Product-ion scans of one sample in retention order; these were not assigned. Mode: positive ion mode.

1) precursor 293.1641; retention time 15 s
101.999 [7]
115.852 [20]
120.986 [19]
209.116 [60]
209.127 [27]
238.103 [100]
238.140 [9]
279.277 [18]
293.167 [39]

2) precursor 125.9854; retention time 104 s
102.953 [100]

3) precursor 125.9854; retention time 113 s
100.955 [21]
100.965 [6]
101.117 [3]
108.067 [87]
110.049 [36]
110.057 [13]
112.956 [100]
112.979 [4]
113.007 [3]

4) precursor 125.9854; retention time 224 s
100.961 [100]

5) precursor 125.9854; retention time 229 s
101.114 [77]
101.126 [32]
108.092 [81]
110.038 [100]
110.050 [23]

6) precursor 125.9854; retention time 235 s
101.905 [100]
101.917 [25]
101.926 [7]

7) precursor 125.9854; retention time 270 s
112.093 [100]
112.106 [16]

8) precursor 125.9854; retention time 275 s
100.960 [100]

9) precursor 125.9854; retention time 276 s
112.328 [66]
112.339 [14]
112.950 [100]
112.957 [24]

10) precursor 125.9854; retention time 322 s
112.103 [100]
115.937 [99]
115.951 [17]

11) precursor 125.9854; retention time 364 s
100.957 [100]
100.965 [37]
100.979 [13]
104.584 [19]
109.720 [11]
116.667 [52]

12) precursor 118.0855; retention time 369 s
100.108 [4]
100.115 [6]
101.115 [3]
101.129 [1]
102.051 [3]
102.062 [1]
102.084 [2]
102.092 [1]
107.077 [2]
107.084 [1]
107.947 [2]
118.086 [100]

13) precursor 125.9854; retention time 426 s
100.938 [14]
100.953 [100]
101.282 [17]
121.032 [25]

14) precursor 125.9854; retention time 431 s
100.336 [100]
100.348 [18]
102.594 [15]
112.193 [26]
115.669 [21]
121.102 [92]

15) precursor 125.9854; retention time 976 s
100.959 [100]
112.014 [38]
119.629 [14]

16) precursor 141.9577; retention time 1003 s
100.851 [1]
100.931 [35]
100.955 [3]
101.926 [4]
101.935 [1]
101.948 [6]
101.957 [1]
102.013 [31]
102.933 [1]
103.954 [6]
104.008 [100]
104.039 [1]
109.958 [1]
121.958 [1]
128.934 [3]
135.992 [3]

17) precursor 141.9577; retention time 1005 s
100.932 [36]
100.943 [5]
100.957 [8]
100.968 [1]
101.932 [3]
101.948 [3]
102.012 [16]
103.005 [2]
103.952 [2]
104.009 [100]
104.030 [4]
124.949 [1]

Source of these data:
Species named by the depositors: Environmental
Acquired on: Agilent 6545 LC/Q-TOF
Treatment: risperidone
Material: ex vivo human gut microbiome community
Study: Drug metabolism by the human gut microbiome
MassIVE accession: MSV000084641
